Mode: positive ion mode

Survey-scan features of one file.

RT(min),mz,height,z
4.79,111.989,2.0e1,-
4.82,141.961,4.2e1,-
4.82,758.302,3.3e1,-
4.83,851.199,2.1e1,-
4.84,165.057,4.5e1,-
4.84,450.206,2.4e1,-
4.84,429.049,1.6e1,-
4.85,855.077,6.7e1,-
4.85,797.080,3.0e1,-
4.85,857.076,2.7e1,-
4.85,763.131,4.3e1,1
4.86,177.053,6.5e1,-
4.86,1571.292,6.3e1,-
4.86,813.123,3.7e1,-
4.86,784.119,2.3e1,-
4.87,1565.207,5.5e1,1
4.87,1512.284,4.2e1,-
4.87,782.610,2.7e1,-
4.88,177.056,7.3e1,-
4.88,1595.186,6.8e1,1
4.88,797.609,5.1e1,-
4.88,648.044,3.9e1,-
4.88,649.041,3.6e1,-
4.89,787.144,2.7e1,-
4.89,822.085,1.4e1,-
4.90,413.045,5.1e1,1
4.90,946.222,3.1e1,-
4.90,625.137,4.7e1,-
4.91,677.132,3.1e1,-
4.92,852.210,2.0e1,-
4.92,110.023,1.3e1,-
4.93,624.235,2.6e1,-
4.94,515.129,6.1e1,-
4.94,225.072,2.2e1,-
4.95,141.963,4.3e1,-
4.95,158.003,2.8e1,-
4.95,516.114,1.8e1,-
4.96,579.132,6.5e1,-
4.96,581.116,6.3e1,-
4.96,128.957,5.3e1,-
4.96,112.023,1.5e1,-
4.97,182.191,6.3e1,-
4.97,331.144,3.8e1,-
4.98,803.153,2.9e1,-
5.00,757.156,1.3e1,-
5.01,110.023,1.6e1,-
5.01,511.190,1.3e1,-
5.01,438.082,4.9e1,-
5.01,510.212,4.4e1,-
5.02,130.970,5.8e1,-
5.02,739.049,1.4e1,-
5.03,493.101,3.8e1,-
5.03,734.074,3.5e1,-
5.04,701.130,3.8e1,-
5.05,331.067,4.5e1,1
5.05,596.137,3.1e1,-
5.05,561.126,2.1e1,-
5.06,130.014,1.7e1,-
5.07,128.957,5.3e1,-
5.07,606.166,1.4e1,-
5.08,509.108,7.4e1,-
5.10,163.060,1.9e1,-
5.12,145.052,2.2e1,-
5.12,127.042,1.9e1,-
5.13,594.235,5.0e1,-
5.13,111.987,1.5e1,-
5.14,817.161,3.0e1,-
5.15,519.197,1.3e1,-
5.16,158.005,4.1e1,-
5.17,588.288,2.7e1,-
5.17,111.990,1.5e1,-
5.18,655.162,3.5e1,-
5.18,945.586,1.4e1,-
5.18,171.994,1.4e1,-
5.19,607.115,3.8e1,-
5.20,297.213,3.7e1,-
5.21,433.089,6.3e1,-
5.22,393.181,3.1e1,-
5.22,770.133,1.5e1,-
5.22,351.054,1.5e1,-
5.23,209.151,5.9e1,-
5.23,401.137,4.6e1,1
5.23,123.050,2.2e1,-
5.24,115.968,1.4e1,-
5.24,159.967,1.3e1,-
5.26,111.989,1.9e1,-
5.27,522.218,3.6e1,-
5.29,1007.175,3.8e1,-
5.29,633.050,3.3e1,-
5.30,525.092,6.1e1,-
5.30,592.014,6.0e1,-
5.30,1033.213,1.9e1,-
5.30,766.224,1.6e1,-
5.31,955.175,6.7e1,-
5.31,1008.147,2.9e1,-
5.31,741.160,2.3e1,-
5.32,215.184,3.0e1,-
5.34,507.081,7.5e1,-
5.34,771.149,3.1e1,-
5.34,191.142,6.8e1,-
5.34,133.106,6.0e1,-
5.34,799.101,3.8e1,-
5.34,186.957,3.3e1,-
5.35,137.099,2.2e1,-
5.35,402.230,1.5e1,-
5.35,283.100,1.5e1,-
5.37,815.136,2.7e1,-
5.37,772.135,1.8e1,-
5.38,100.513,1.3e1,-
5.39,154.984,1.3e1,-
5.40,835.212,6.4e1,-
5.40,817.142,4.2e1,-
5.40,169.978,1.6e1,-
5.40,141.963,4.2e1,-
5.40,111.989,2.3e1,-
5.41,347.065,2.1e1,-
5.41,365.183,1.5e1,-
5.43,721.010,6.7e1,-
5.43,520.203,2.9e1,-
5.43,684.155,1.7e1,-
5.44,149.031,2.0e1,-
5.45,159.965,1.5e1,-
5.45,159.065,1.3e1,-
5.46,491.093,6.0e1,-
5.46,660.169,5.1e1,-
5.46,641.139,2.2e1,-
5.46,859.140,1.8e1,-
5.48,115.971,1.9e1,-
5.48,110.024,1.5e1,-
5.49,805.192,1.6e1,-
5.49,595.129,1.3e1,-
5.50,112.021,2.0e1,-
5.52,186.957,4.8e1,-
5.52,963.222,3.8e1,-
5.53,671.148,6.3e1,-
5.53,771.163,5.9e1,-
5.53,711.150,3.6e1,-
5.54,516.117,2.3e1,-
5.54,823.168,2.0e1,-
5.54,102.020,1.6e1,-
5.55,772.153,2.8e1,-
5.55,130.014,1.5e1,-
5.55,114.977,1.5e1,-
5.56,715.143,4.5e1,-
5.56,835.204,5.5e1,-
5.56,158.002,2.9e1,-
5.57,433.213,2.9e1,-
5.57,112.023,1.6e1,-
5.57,757.138,1.4e1,-
5.57,717.150,1.3e1,-
5.59,145.935,1.6e1,-
5.62,741.167,3.8e1,-
5.62,100.514,1.4e1,-
5.62,112.967,1.5e1,-
5.63,829.122,2.7e1,-
5.63,111.986,1.9e1,-
5.66,563.256,3.3e1,-
5.66,112.020,3.1e1,-
5.66,817.143,1.3e1,-
5.67,114.976,1.6e1,-
5.67,771.185,5.7e1,-
5.67,766.244,3.5e1,-
5.67,419.136,2.3e1,-
5.67,169.981,1.7e1,-
5.70,739.140,7.1e1,-
5.70,741.150,5.3e1,-
5.70,568.137,5.0e1,-
5.70,859.138,3.6e1,-
5.70,158.006,3.1e1,-
5.70,139.987,1.4e1,-
5.71,494.100,2.1e1,-
5.72,692.153,2.5e1,-
5.72,102.019,1.6e1,-
5.72,169.977,1.5e1,-
5.72,721.168,1.3e1,-
5.73,110.023,2.0e1,-
5.73,130.013,1.9e1,-
5.73,579.107,7.5e1,-
5.73,128.955,6.0e1,-
5.74,285.161,4.7e1,-
5.74,115.971,1.3e1,-
5.75,171.995,1.4e1,-
5.78,213.144,6.2e1,-
5.78,330.061,2.6e1,-
5.79,595.262,2.8e1,-
5.79,111.990,2.2e1,-
5.80,580.092,7.3e1,-
5.80,1486.876,1.7e1,-
5.80,817.142,1.4e1,-
5.82,980.123,1.6e1,-
5.83,468.208,4.7e1,-
5.83,219.096,3.8e1,-
5.83,158.007,3.1e1,-
5.84,557.132,7.0e1,-
5.84,1128.550,1.6e1,-
5.86,141.964,4.3e1,-
5.86,351.057,1.9e1,-
5.88,113.969,7.0e1,-
5.88,873.728,1.6e1,-
5.89,776.138,2.0e1,-
5.89,115.970,1.7e1,-
5.89,941.250,1.6e1,-
5.90,237.956,6.7e1,-
5.90,139.041,6.3e1,-
5.90,121.032,3.6e1,-
5.91,515.216,3.8e1,-
5.92,689.163,5.8e1,-
5.92,158.007,2.8e1,-
5.93,689.173,5.0e1,-
5.93,527.124,4.3e1,-
5.93,831.185,1.9e1,-
5.93,115.966,1.4e1,-
5.97,115.970,1.6e1,-
5.97,1705.062,1.3e1,-
5.98,1428.989,1.9e1,-
6.00,186.960,4.3e1,-
6.00,158.002,3.2e1,-
6.00,367.087,1.7e1,-
6.05,631.125,4.8e1,-
6.05,169.978,1.8e1,-
6.05,102.022,1.6e1,-
6.05,141.963,4.2e1,-
6.06,660.161,5.9e1,-
6.06,775.148,5.6e1,1
6.06,719.168,1.8e1,-
6.07,186.956,4.3e1,-
6.07,154.989,2.0e1,-
6.09,331.072,5.6e1,-
6.09,509.117,2.4e1,-
6.10,671.151,6.8e1,-
6.10,527.114,3.5e1,-
6.11,112.965,1.5e1,-
6.12,629.094,5.5e1,-
6.12,130.015,2.3e1,-
6.14,570.301,2.5e1,-
6.14,111.987,2.0e1,-
6.16,211.133,3.6e1,-
6.17,112.020,2.4e1,-
6.17,102.020,1.6e1,-
6.19,158.006,3.7e1,-
6.20,113.968,6.6e1,-
6.21,115.969,1.5e1,-
6.22,823.277,2.7e1,-
6.23,128.959,5.8e1,-
6.24,139.994,1.5e1,-
6.25,186.960,4.7e1,-
6.25,227.023,1.8e1,-
6.27,111.988,2.7e1,-
6.27,509.115,4.1e1,-
6.27,527.118,2.2e1,-
6.27,159.965,2.0e1,-
6.27,115.970,1.7e1,-
6.28,331.075,4.6e1,-
6.31,161.133,3.6e1,-
6.32,197.150,2.4e1,-
6.33,179.145,6.2e1,-
6.33,399.180,6.1e1,-
6.33,481.287,6.9e1,-
6.33,128.958,4.9e1,-
6.33,714.249,3.9e1,-
6.33,847.194,1.6e1,-
6.34,457.087,4.2e1,-
6.34,475.104,2.8e1,-
6.34,715.237,1.8e1,-
6.35,171.990,1.3e1,-
6.36,669.143,6.0e1,-
6.38,158.006,3.4e1,-
6.39,547.262,7.2e1,-
6.40,600.304,3.3e1,-
6.40,797.224,2.8e1,-
6.40,110.021,2.1e1,-
6.40,299.228,1.4e1,-
6.41,796.210,7.4e1,-
6.41,255.207,4.6e1,-
6.41,281.221,3.8e1,-
6.41,802.165,2.5e1,-
6.43,130.011,1.7e1,-
6.45,113.064,1.3e1,-
6.47,110.024,2.1e1,-
6.48,405.102,3.9e1,-
6.48,112.967,1.6e1,-
6.49,269.130,3.6e1,-
6.53,128.955,5.6e1,-
6.53,111.988,2.8e1,-
6.54,102.018,2.1e1,-
6.55,139.993,2.0e1,-
6.55,509.115,1.6e1,-
6.57,143.961,1.4e1,-
6.60,947.167,1.4e1,-
6.60,315.218,4.2e1,-
6.60,801.237,3.0e1,1
6.61,800.224,3.4e1,-
6.62,186.954,3.8e1,-
6.62,567.280,3.6e1,-
6.62,271.197,2.5e1,-
6.63,549.271,7.6e1,1
6.66,171.993,1.7e1,-
6.66,154.994,1.4e1,-
6.66,169.975,2.3e1,-
6.67,110.023,2.6e1,-
6.68,113.970,7.2e1,-
6.70,130.012,1.8e1,-
6.71,186.958,4.7e1,-
6.71,115.971,1.6e1,-
6.72,111.989,2.9e1,-
6.72,159.964,1.8e1,-
6.74,159.119,2.5e1,-
6.75,158.007,2.9e1,-
6.75,145.933,1.3e1,-
6.78,171.992,1.3e1,-
6.80,111.524,1.4e1,-
6.81,112.021,3.0e1,-
6.81,102.021,1.4e1,-
6.81,100.514,1.3e1,-
6.82,156.968,1.4e1,-
6.84,141.965,4.5e1,-
6.86,186.958,4.3e1,-
6.87,102.018,1.3e1,-
6.88,171.996,1.6e1,-
6.90,128.956,6.2e1,-
6.90,115.969,1.8e1,-
6.91,169.981,2.2e1,-
6.91,130.012,1.6e1,-
6.92,141.962,4.6e1,-
6.92,112.018,2.6e1,-
6.92,110.021,2.4e1,-
6.92,112.967,1.6e1,-
6.93,186.954,3.8e1,-
6.93,184.988,1.4e1,-
6.93,158.007,3.3e1,-
6.93,169.977,1.5e1,-
6.98,112.022,2.6e1,-
6.99,171.998,1.7e1,-
6.99,599.272,6.9e1,-
7.00,839.198,1.4e1,-
7.00,869.177,1.3e1,-
7.01,557.124,5.4e1,-
7.01,631.100,2.5e1,-
7.03,498.114,3.8e1,-
7.04,111.987,2.2e1,-
7.04,115.971,1.6e1,-
7.04,479.096,1.4e1,-
7.04,877.175,1.3e1,-
7.04,110.024,2.2e1,-
7.06,333.075,4.0e1,-
7.06,112.965,1.6e1,-
7.08,714.022,4.5e1,-
7.08,549.104,2.5e1,-
7.08,130.012,1.6e1,-
7.08,139.985,1.6e1,-
7.09,154.991,1.7e1,-
7.12,171.996,1.9e1,-
7.14,487.315,4.4e1,-
7.14,374.270,3.4e1,-
7.14,156.969,1.4e1,-
7.15,505.322,6.5e1,-
7.15,159.119,5.2e1,-
7.15,603.384,4.2e1,-
7.15,387.130,3.7e1,-
7.15,1093.434,1.7e1,-
7.15,102.017,1.5e1,-
7.15,307.078,7.4e1,-
7.15,346.244,5.8e1,-
7.15,311.211,4.6e1,-
7.15,135.120,3.8e1,-
7.15,1091.400,3.5e1,-
7.15,133.106,3.4e1,-
7.15,692.306,3.1e1,-
7.15,425.137,1.6e1,-
7.15,595.255,1.4e1,-
7.16,367.164,6.1e1,-
7.17,213.145,6.1e1,-
7.17,360.259,6.0e1,-
7.17,235.167,5.4e1,-
7.17,469.313,1.5e1,-
7.17,586.383,1.3e1,-
7.18,709.333,4.6e1,-
7.18,557.135,4.5e1,1
7.18,281.093,2.8e1,-
7.18,775.227,1.7e1,-
7.22,159.967,1.4e1,-
7.23,128.954,6.1e1,-
7.23,297.217,2.3e1,-
7.23,171.991,1.6e1,-
7.23,130.017,1.4e1,-
7.25,158.003,3.9e1,-
7.25,111.988,2.4e1,-
7.26,141.962,3.9e1,-
7.26,293.204,1.9e1,-
7.26,169.977,1.7e1,-
7.26,102.021,1.5e1,-
7.26,111.524,1.4e1,-
7.28,130.971,6.9e1,-
7.28,659.096,1.9e1,-
7.29,141.966,4.3e1,-
7.30,112.021,3.5e1,-
7.30,209.116,1.4e1,-
7.31,113.968,6.0e1,-
7.31,112.019,3.2e1,-
7.31,135.085,1.7e1,-
